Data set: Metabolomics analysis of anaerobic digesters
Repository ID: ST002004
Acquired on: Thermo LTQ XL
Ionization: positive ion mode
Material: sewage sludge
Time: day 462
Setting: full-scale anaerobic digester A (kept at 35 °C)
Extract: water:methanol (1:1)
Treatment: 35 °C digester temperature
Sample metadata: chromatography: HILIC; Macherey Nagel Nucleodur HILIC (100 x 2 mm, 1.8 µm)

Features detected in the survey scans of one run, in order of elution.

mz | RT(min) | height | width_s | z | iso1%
164.110 | 0.49 | 1.5e5 | 4 | - | -
620.490 | 0.49 | 1.1e4 | 7 | - | -
288.117 | 0.52 | 7.0e3 | 14 | - | -
427.377 | 0.54 | 8.5e4 | 5 | 1 | 26
444.404 | 0.54 | 1.3e4 | 4 | - | -
536.436 | 0.55 | 1.8e4 | 6 | 1 | 30
391.284 | 0.55 | 1.4e4 | 9 | - | -
270.279 | 0.58 | 2.0e4 | 5 | - | -
385.346 | 0.58 | 1.1e4 | 6 | - | -
270.242 | 0.58 | 7.7e3 | 7 | - | -
372.274 | 0.60 | 4.9e4 | 6 | 1 | 16
333.300 | 0.60 | 4.9e4 | 6 | 1 | 18
264.159 | 0.60 | 2.2e4 | 4 | - | -
267.172 | 0.60 | 1.8e4 | 7 | - | -
254.153 | 0.60 | 1.5e4 | 4 | - | -
277.128 | 0.60 | 1.0e4 | 6 | - | -
245.988 | 0.60 | 1.0e4 | 12 | - | -
361.331 | 0.60 | 9.4e3 | 6 | - | -
378.357 | 0.60 | 7.3e3 | 6 | - | -
64.015 | 0.62 | 3.8e5 | 4 | - | -
364.342 | 0.62 | 1.9e4 | 6 | - | -
408.368 | 0.62 | 1.4e4 | 11 | - | -
105.042 | 0.62 | 1.3e4 | 9 | - | -
227.127 | 0.62 | 1.2e4 | 6 | - | -
133.027 | 0.62 | 1.2e4 | 13 | - | -
275.185 | 0.62 | 1.1e4 | 6 | - | -
152.959 | 0.62 | 1.0e4 | 14 | - | -
245.131 | 0.62 | 9.2e3 | 4 | - | -
347.315 | 0.62 | 9.2e3 | 5 | - | -
566.550 | 0.62 | 8.1e3 | 7 | - | -
338.341 | 0.62 | 7.3e3 | 4 | - | -
350.326 | 0.63 | 4.0e4 | 6 | 1 | 22
540.533 | 0.63 | 2.7e4 | 5 | 1 | 31
151.096 | 0.63 | 2.0e4 | 9 | - | -
568.564 | 0.63 | 1.9e4 | 6 | - | -
554.549 | 0.63 | 1.5e4 | 6 | - | -
526.518 | 0.63 | 1.2e4 | 5 | - | -
538.518 | 0.63 | 1.1e4 | 6 | - | -
286.107 | 0.63 | 9.5e3 | 26 | - | -
275.175 | 0.63 | 8.5e3 | 4 | - | -
275.257 | 0.63 | 8.3e3 | 5 | - | -
336.310 | 0.65 | 3.1e4 | 6 | - | -
319.284 | 0.65 | 2.5e4 | 6 | - | -
286.237 | 0.65 | 2.3e4 | 5 | - | -
569.569 | 0.65 | 1.4e4 | 5 | - | -
473.263 | 0.65 | 1.3e4 | 4 | - | -
249.206 | 0.65 | 1.1e4 | 9 | - | -
512.501 | 0.65 | 9.4e3 | 5 | - | -
432.237 | 0.66 | 9.9e4 | 4 | 1 | 23
415.211 | 0.66 | 6.8e4 | 5 | 1 | 32
445.232 | 0.66 | 5.3e4 | 4 | 1 | 25
357.311 | 0.66 | 2.3e4 | 4 | - | -
228.232 | 0.66 | 2.0e4 | 5 | - | -
466.409 | 0.66 | 1.4e4 | 6 | - | -
228.961 | 0.66 | 1.4e4 | 14 | - | -
104.992 | 0.66 | 1.2e4 | 12 | - | -
453.167 | 0.66 | 1.1e4 | 5 | - | -
120.966 | 0.66 | 1.1e4 | 13 | - | -
391.341 | 0.66 | 1.0e4 | 7 | - | -
369.169 | 0.66 | 7.6e3 | 4 | - | -
425.135 | 0.68 | 5.3e4 | 5 | 1 | 25
216.159 | 0.68 | 2.9e4 | 5 | - | -
394.352 | 0.68 | 2.1e4 | 9 | - | -
83.060 | 0.68 | 2.0e4 | 30 | - | -
377.325 | 0.68 | 1.7e4 | 10 | - | -
474.247 | 0.68 | 1.6e4 | 6 | 1 | 48
235.154 | 0.68 | 1.0e4 | 6 | - | -
215.083 | 0.68 | 1.0e4 | 4 | - | -
570.544 | 0.69 | 4.8e4 | 5 | - | -
584.560 | 0.69 | 3.5e4 | 6 | 1 | 38
380.336 | 0.69 | 2.7e4 | 5 | - | -
556.529 | 0.69 | 2.2e4 | 6 | - | -
118.086 | 0.69 | 1.3e4 | 7 | - | -
319.263 | 0.69 | 1.1e4 | 5 | - | -
363.310 | 0.69 | 1.1e4 | 6 | - | -
542.513 | 0.69 | 9.7e3 | 6 | - | -
81.044 | 0.69 | 9.1e3 | 8 | - | -
100.112 | 0.69 | 8.9e3 | 10 | - | -
524.451 | 0.69 | 7.0e3 | 8 | - | -
64.015 | 0.71 | 3.8e5 | 7 | 1 | 2
258.242 | 0.71 | 3.0e5 | 4 | 1 | 11
228.195 | 0.71 | 8.8e4 | 6 | 1 | 12
207.158 | 0.71 | 5.5e4 | 3 | 1 | 11
214.180 | 0.71 | 1.4e4 | 6 | - | -
317.247 | 0.71 | 1.1e4 | 6 | - | -
279.216 | 0.71 | 7.0e3 | 8 | - | -
221.174 | 0.72 | 2.3e4 | 5 | - | -
149.022 | 0.72 | 1.5e4 | 5 | - | -
243.170 | 0.74 | 6.4e4 | 4 | - | -
244.227 | 0.74 | 3.9e4 | 6 | - | -
438.378 | 0.74 | 2.8e4 | 7 | 1 | 23
224.185 | 0.74 | 2.6e4 | 6 | - | -
105.042 | 0.74 | 1.0e4 | 6 | - | -
59.060 | 0.75 | 2.3e5 | 5 | - | -
452.394 | 0.75 | 1.6e4 | 7 | - | -
231.159 | 0.75 | 1.5e4 | 7 | - | -
249.169 | 0.75 | 1.3e4 | 4 | - | -
114.091 | 0.75 | 8.7e3 | 6 | - | -
88.075 | 0.77 | 2.9e5 | 6 | - | -
159.043 | 0.77 | 4.9e4 | 7 | - | -
424.362 | 0.77 | 3.8e4 | 4 | - | -
286.237 | 0.77 | 3.4e4 | 5 | - | -
142.016 | 0.77 | 2.7e4 | 9 | - | -
324.238 | 0.77 | 2.3e4 | 6 | - | -
172.133 | 0.77 | 1.2e4 | 4 | - | -
162.945 | 0.77 | 1.2e4 | 6 | - | -
227.164 | 0.77 | 1.1e4 | 6 | - | -
115.075 | 0.77 | 7.1e3 | 7 | - | -
288.253 | 0.78 | 2.1e5 | 3 | - | -
502.373 | 0.78 | 8.8e4 | 4 | 1 | 28
144.982 | 0.78 | 8.0e4 | 6 | - | -
146.980 | 0.78 | 2.6e4 | 8 | - | -
382.279 | 0.78 | 2.2e4 | 6 | - | -
440.321 | 0.78 | 1.7e4 | 6 | - | -
523.302 | 0.78 | 1.4e4 | 4 | - | -
498.362 | 0.78 | 1.3e4 | 7 | - | -
251.185 | 0.80 | 2.5e5 | 4 | - | -
309.227 | 0.80 | 1.5e5 | 3 | - | -
193.143 | 0.80 | 1.2e5 | 3 | - | -
468.389 | 0.80 | 5.6e4 | 4 | - | -
546.399 | 0.80 | 5.5e4 | 3 | - | -
482.404 | 0.80 | 4.6e4 | 4 | - | -
540.446 | 0.80 | 3.2e4 | 5 | - | -
274.237 | 0.80 | 1.5e4 | 5 | - | -
284.221 | 0.81 | 8.0e4 | 3 | - | -
287.116 | 0.81 | 7.3e4 | 16 | - | -
512.414 | 0.81 | 6.1e4 | 4 | - | -
526.430 | 0.81 | 5.7e4 | 5 | - | -
570.456 | 0.81 | 5.5e4 | 5 | - | -
114.091 | 0.81 | 4.3e4 | 4 | - | -
614.483 | 0.81 | 4.1e4 | 3 | - | -
331.209 | 0.81 | 3.9e4 | 3 | - | -
297.242 | 0.81 | 3.7e4 | 3 | - | -
308.095 | 0.81 | 3.6e4 | 5 | - | -
198.148 | 0.81 | 1.5e4 | 3 | - | -
289.162 | 0.81 | 1.4e4 | 5 | - | -
286.108 | 0.81 | 1.3e4 | 3 | - | -
499.368 | 0.81 | 1.2e4 | 6 | - | -
112.895 | 0.81 | 1.1e4 | 13 | - | -
267.195 | 0.81 | 1.1e4 | 5 | - | -
256.263 | 0.83 | 3.7e4 | 3 | - | -
316.284 | 0.83 | 2.6e4 | 4 | - | -
556.405 | 0.83 | 1.8e4 | 7 | - | -
140.001 | 0.83 | 1.6e4 | 6 | - | -
244.190 | 0.83 | 1.5e4 | 5 | - | -
614.447 | 0.83 | 1.3e4 | 6 | - | -
328.320 | 0.83 | 1.2e4 | 17 | - | -
226.180 | 0.83 | 1.1e4 | 5 | - | -
173.092 | 0.83 | 1.0e4 | 5 | - | -
164.106 | 0.83 | 9.8e3 | 6 | - | -
66.149 | 0.83 | 8.0e3 | 81 | - | -
329.193 | 0.83 | 7.9e3 | 14 | - | -
370.331 | 0.83 | 7.3e3 | 8 | - | -
300.289 | 0.84 | 7.8e4 | 4 | - | -
326.378 | 0.84 | 4.0e4 | 5 | - | -
118.086 | 0.84 | 3.1e4 | 6 | - | -
246.206 | 0.84 | 1.6e4 | 6 | - | -
268.097 | 0.84 | 1.6e4 | 17 | - | -
200.023 | 0.84 | 1.1e4 | 4 | - | -
209.138 | 0.84 | 1.1e4 | 4 | - | -
181.028 | 0.84 | 1.0e4 | 9 | - | -
302.268 | 0.84 | 7.7e3 | 12 | - | -
406.202 | 0.86 | 4.0e5 | 5 | 1 | 19
60.044 | 0.86 | 3.2e5 | 9 | - | -
258.242 | 0.86 | 7.2e4 | 5 | - | -
123.091 | 0.87 | 1.7e5 | 6 | - | -
242.284 | 0.87 | 1.5e5 | 7 | 1 | 13
101.070 | 0.87 | 4.8e4 | 10 | - | -
124.086 | 0.87 | 2.5e4 | 13 | - | -
358.367 | 0.87 | 2.3e4 | 8 | 1 | 27
316.211 | 0.87 | 1.4e4 | 4 | - | -
304.299 | 0.87 | 1.2e4 | 5 | - | -
56.049 | 0.87 | 7.8e3 | 6 | - | -
165.109 | 0.89 | 1.9e4 | 8 | - | -
114.091 | 0.90 | 2.2e4 | 17 | - | -
165.113 | 0.92 | 1.4e4 | 10 | - | -
330.336 | 0.95 | 1.6e4 | 11 | - | -
81.044 | 0.95 | 8.6e3 | 10 | - | -
356.352 | 0.97 | 1.2e4 | 16 | - | -
64.015 | 0.98 | 2.1e5 | 13 | - | -
179.040 | 0.98 | 5.6e4 | 6 | - | -
227.175 | 0.98 | 4.1e4 | 12 | - | -
302.305 | 0.98 | 2.0e4 | 7 | - | -
372.347 | 0.98 | 1.3e4 | 11 | - | -
88.063 | 0.98 | 1.2e4 | 5 | - | -
105.042 | 1.00 | 9.2e3 | 31 | - | -
83.060 | 1.01 | 5.9e4 | 38 | - | -
118.086 | 1.03 | 1.3e4 | 14 | - | -
131.081 | 1.03 | 7.3e3 | 12 | - | -
177.043 | 1.04 | 1.6e5 | 16 | - | -
181.037 | 1.04 | 3.7e4 | 38 | - | -
124.040 | 1.04 | 7.8e3 | 7 | - | -
731.998 | 1.04 | 7.6e3 | 13 | - | -
74.096 | 1.06 | 6.0e4 | 27 | - | -
105.090 | 1.07 | 1.0e4 | 32 | - | -
419.275 | 1.07 | 9.3e3 | 14 | - | -
143.063 | 1.07 | 7.3e3 | 18 | - | -
151.096 | 1.09 | 7.2e4 | 6 | - | -
719.057 | 1.09 | 4.2e4 | 62 | - | -
287.116 | 1.09 | 2.1e4 | 10 | - | -
459.350 | 1.09 | 8.3e3 | 14 | - | -
711.069 | 1.10 | 1.9e5 | 63 | 1 | 6
199.188 | 1.10 | 8.2e3 | 24 | - | -
452.394 | 1.10 | 7.8e3 | 9 | - | -
127.050 | 1.12 | 1.0e4 | 12 | - | -
89.059 | 1.13 | 1.3e4 | 6 | - | -
715.063 | 1.15 | 1.8e5 | 61 | - | -
340.047 | 1.15 | 6.4e4 | 62 | - | -
232.043 | 1.15 | 2.0e4 | 58 | - | -
710.069 | 1.15 | 8.8e3 | 40 | - | -
463.302 | 1.15 | 8.5e3 | 68 | - | -
122.096 | 1.16 | 1.4e4 | 12 | - | -
89.059 | 1.18 | 2.1e4 | 6 | - | -
101.070 | 1.21 | 1.8e4 | 17 | - | -
230.046 | 1.21 | 1.5e4 | 24 | - | -
173.078 | 1.21 | 1.2e4 | 24 | - | -
82.052 | 1.21 | 8.7e3 | 39 | - | -
607.030 | 1.22 | 8.3e3 | 15 | - | -
709.072 | 1.24 | 9.2e4 | 62 | - | -
88.063 | 1.24 | 1.6e4 | 16 | - | -
714.062 | 1.24 | 1.5e4 | 18 | - | -
287.113 | 1.24 | 1.3e4 | 6 | - | -
234.040 | 1.24 | 1.1e4 | 21 | - | -
243.097 | 1.24 | 8.2e3 | 22 | - | -
124.087 | 1.25 | 1.0e4 | 6 | - | -
124.040 | 1.25 | 7.4e3 | 10 | - | -
195.122 | 1.27 | 2.3e5 | 16 | - | -
81.044 | 1.27 | 9.9e3 | 53 | - | -
336.053 | 1.29 | 4.4e4 | 60 | - | -
342.044 | 1.29 | 2.9e4 | 62 | - | -
285.046 | 1.30 | 6.2e4 | 59 | - | -
217.104 | 1.30 | 3.8e4 | 35 | - | -
59.060 | 1.32 | 3.8e5 | 10 | - | -
88.063 | 1.32 | 1.2e4 | 9 | - | -
141.066 | 1.32 | 9.3e3 | 33 | - | -
151.096 | 1.33 | 9.4e4 | 25 | 1 | 7
81.987 | 1.33 | 1.1e4 | 25 | - | -
503.376 | 1.35 | 1.1e4 | 35 | - | -
283.034 | 1.35 | 1.0e4 | 29 | - | -
168.122 | 1.36 | 4.8e4 | 30 | - | -
289.040 | 1.36 | 1.3e4 | 39 | - | -
716.060 | 1.36 | 1.2e4 | 13 | - | -
215.175 | 1.36 | 8.9e3 | 19 | - | -
287.029 | 1.38 | 1.0e4 | 11 | - | -
64.015 | 1.39 | 2.2e5 | 10 | - | -
60.044 | 1.39 | 1.9e5 | 13 | - | -
71.037 | 1.39 | 9.5e3 | 31 | - | -
215.088 | 1.39 | 7.0e3 | 49 | - | -
230.046 | 1.41 | 1.5e4 | 35 | - | -
95.060 | 1.41 | 1.1e4 | 21 | - | -
285.032 | 1.41 | 9.6e3 | 24 | - | -
283.049 | 1.42 | 4.4e4 | 57 | - | -
721.054 | 1.42 | 1.7e4 | 15 | - | -
114.091 | 1.42 | 1.6e4 | 38 | - | -
459.349 | 1.42 | 1.5e4 | 6 | - | -
88.063 | 1.42 | 1.5e4 | 8 | - | -
344.041 | 1.42 | 7.7e3 | 37 | - | -
166.107 | 1.42 | 7.7e3 | 25 | - | -
59.060 | 1.44 | 3.2e5 | 5 | 1 | 2
179.040 | 1.44 | 1.5e5 | 47 | - | -
607.030 | 1.44 | 8.3e3 | 24 | - | -
196.067 | 1.45 | 9.4e3 | 41 | - | -
408.367 | 1.45 | 8.5e3 | 30 | - | -
195.122 | 1.47 | 3.2e5 | 10 | 1 | 5
212.149 | 1.47 | 4.7e4 | 36 | - | -
133.085 | 1.47 | 1.4e4 | 12 | - | -
81.987 | 1.48 | 1.1e4 | 7 | - | -
60.044 | 1.50 | 2.0e5 | 8 | - | -
175.096 | 1.50 | 3.8e4 | 32 | - | -
90.060 | 1.50 | 9.8e3 | 38 | - | -
339.047 | 1.51 | 7.4e3 | 6 | - | -
733.995 | 1.53 | 9.5e3 | 20 | - | -
79.989 | 1.54 | 2.2e5 | 10 | - | -
707.075 | 1.54 | 2.6e4 | 56 | - | -
199.188 | 1.54 | 8.2e3 | 9 | - | -
133.085 | 1.56 | 1.9e4 | 6 | - | -
89.059 | 1.57 | 2.2e4 | 12 | - | -
210.133 | 1.57 | 2.1e4 | 32 | - | -
287.113 | 1.59 | 1.1e4 | 5 | - | -
56.049 | 1.59 | 7.1e3 | 47 | - | -
59.060 | 1.60 | 3.3e5 | 5 | - | -
159.043 | 1.60 | 2.1e4 | 29 | - | -
81.987 | 1.60 | 1.3e4 | 11 | - | -
243.287 | 1.60 | 1.1e4 | 16 | - | -
553.057 | 1.60 | 8.1e3 | 12 | - | -
64.015 | 1.62 | 2.7e5 | 5 | - | -
88.063 | 1.62 | 1.5e4 | 5 | - | -
306.263 | 1.63 | 2.0e4 | 69 | - | -
114.091 | 1.63 | 1.2e4 | 5 | - | -
731.999 | 1.63 | 8.7e3 | 21 | - | -
64.015 | 1.66 | 2.4e5 | 5 | - | -
79.989 | 1.70 | 2.8e5 | 11 | - | -
64.015 | 1.70 | 2.5e5 | 4 | - | -
60.044 | 1.70 | 2.4e5 | 24 | - | -
458.346 | 1.70 | 4.1e4 | 108 | - | -
240.152 | 1.70 | 9.2e3 | 58 | - | -
660.048 | 1.70 | 8.1e3 | 16 | - | -
324.070 | 1.71 | 1.0e4 | 7 | - | -
338.050 | 1.73 | 7.7e4 | 62 | - | -
88.063 | 1.73 | 1.4e4 | 16 | - | -
59.060 | 1.74 | 3.3e5 | 8 | - | -
122.096 | 1.74 | 1.0e4 | 36 | - | -
71.037 | 1.74 | 7.5e3 | 24 | - | -
239.148 | 1.76 | 6.3e4 | 63 | - | -
105.042 | 1.76 | 1.3e4 | 7 | - | -
285.032 | 1.76 | 1.0e4 | 17 | - | -
496.420 | 1.77 | 1.2e4 | 5 | - | -
59.060 | 1.80 | 3.9e5 | 5 | - | -
713.066 | 1.80 | 2.2e5 | 63 | - | -
177.043 | 1.80 | 1.5e5 | 19 | - | -
287.043 | 1.80 | 4.3e4 | 58 | - | -
194.069 | 1.80 | 9.6e3 | 57 | - | -
344.041 | 1.80 | 9.4e3 | 16 | - | -
141.066 | 1.80 | 7.9e3 | 9 | - | -
82.052 | 1.80 | 7.6e3 | 48 | - | -
717.060 | 1.82 | 9.9e4 | 62 | - | -
89.059 | 1.82 | 9.1e3 | 7 | - | -
287.028 | 1.82 | 8.7e3 | 19 | - | -
377.326 | 1.82 | 7.0e3 | 8 | - | -
358.367 | 1.83 | 1.1e4 | 22 | - | -
424.362 | 1.85 | 1.1e4 | 36 | - | -
452.393 | 1.85 | 8.8e3 | 83 | - | -
59.060 | 1.88 | 2.8e5 | 16 | - | -
305.157 | 1.88 | 1.2e4 | 15 | - | -
468.388 | 1.88 | 1.1e4 | 48 | - | -
526.429 | 1.89 | 1.2e4 | 37 | - | -
79.029 | 1.89 | 7.7e3 | 30 | - | -
88.063 | 1.92 | 7.0e3 | 14 | - | -
287.116 | 1.95 | 2.7e4 | 6 | - | -
286.118 | 1.97 | 9.8e3 | 9 | - | -
502.372 | 1.98 | 2.9e4 | 80 | - | -
259.114 | 1.98 | 9.8e3 | 21 | - | -
261.130 | 2.00 | 2.2e4 | 22 | - | -
268.097 | 2.00 | 7.8e3 | 17 | - | -
380.336 | 2.00 | 7.1e3 | 13 | - | -
64.015 | 2.03 | 2.2e5 | 6 | - | -
136.061 | 2.03 | 5.4e4 | 8 | - | -
114.091 | 2.05 | 1.1e4 | 11 | - | -
79.989 | 2.06 | 2.8e5 | 12 | - | -
256.175 | 2.08 | 3.8e4 | 63 | - | -
546.398 | 2.08 | 1.2e4 | 35 | - | -
64.015 | 2.09 | 3.0e5 | 6 | - | -
88.075 | 2.09 | 1.8e5 | 15 | - | -
101.070 | 2.09 | 3.3e4 | 13 | - | -
111.066 | 2.09 | 1.6e4 | 11 | - | -
318.300 | 2.09 | 7.7e3 | 22 | - | -
266.124 | 2.11 | 4.6e4 | 28 | - | -
60.044 | 2.12 | 3.0e5 | 9 | - | -
214.016 | 2.12 | 1.2e4 | 25 | - | -
96.921 | 2.12 | 1.0e4 | 8 | - | -
397.294 | 2.12 | 9.5e3 | 22 | - | -
254.159 | 2.14 | 2.2e4 | 47 | - | -
81.987 | 2.14 | 1.7e4 | 8 | - | -
168.068 | 2.14 | 7.3e3 | 27 | - | -
59.060 | 2.15 | 2.3e5 | 7 | - | -
287.116 | 2.15 | 4.8e4 | 12 | - | -
356.352 | 2.17 | 9.1e3 | 14 | - | -
264.101 | 2.17 | 8.7e3 | 15 | - | -
165.113 | 2.17 | 8.2e3 | 8 | - | -
88.075 | 2.22 | 2.1e5 | 7 | - | -
136.061 | 2.23 | 1.2e5 | 12 | - | -
74.096 | 2.23 | 5.0e4 | 18 | - | -
59.060 | 2.25 | 2.4e5 | 7 | - | -
377.326 | 2.25 | 7.1e3 | 9 | - | -
287.116 | 2.28 | 4.9e4 | 11 | - | -
114.091 | 2.28 | 1.5e4 | 21 | - | -
83.060 | 2.29 | 2.2e4 | 21 | - | -
111.066 | 2.36 | 1.6e4 | 8 | - | -
60.044 | 2.37 | 3.2e5 | 7 | - | -
112.895 | 2.37 | 7.2e3 | 7 | - | -
88.075 | 2.39 | 2.4e5 | 7 | - | -
59.060 | 2.39 | 2.2e5 | 6 | - | -
64.015 | 2.40 | 3.7e5 | 16 | - | -
60.044 | 2.40 | 2.9e5 | 7 | - | -
136.061 | 2.40 | 2.4e5 | 10 | - | -
83.060 | 2.40 | 2.0e4 | 8 | - | -
137.045 | 2.42 | 2.7e5 | 7 | - | -
159.043 | 2.45 | 5.8e4 | 25 | - | -
112.895 | 2.45 | 8.6e3 | 62 | - | -
286.105 | 2.45 | 7.6e3 | 15 | - | -
136.061 | 2.46 | 2.7e5 | 4 | 1 | 3
144.982 | 2.48 | 5.9e4 | 34 | - | -
227.175 | 2.48 | 5.2e4 | 33 | 1 | 15
83.060 | 2.48 | 2.0e4 | 9 | - | -
219.122 | 2.48 | 1.4e4 | 54 | - | -
81.044 | 2.48 | 7.9e3 | 33 | - | -
60.044 | 2.51 | 2.8e5 | 9 | - | -
59.060 | 2.53 | 2.2e5 | 23 | - | -
268.096 | 2.53 | 2.1e4 | 9 | - | -
96.921 | 2.53 | 1.1e4 | 25 | - | -
252.095 | 2.53 | 8.8e3 | 15 | - | -
88.075 | 2.54 | 2.8e5 | 6 | - | -
145.097 | 2.54 | 1.0e5 | 34 | - | -
252.096 | 2.54 | 1.0e4 | 24 | - | -
81.987 | 2.56 | 2.0e4 | 24 | - | -
128.070 | 2.57 | 2.2e4 | 33 | - | -
252.100 | 2.57 | 1.3e4 | 4 | - | -
137.047 | 2.57 | 9.2e3 | 9 | - | -
253.112 | 2.59 | 2.9e5 | 33 | 1 | 5
286.107 | 2.59 | 1.1e4 | 20 | - | -
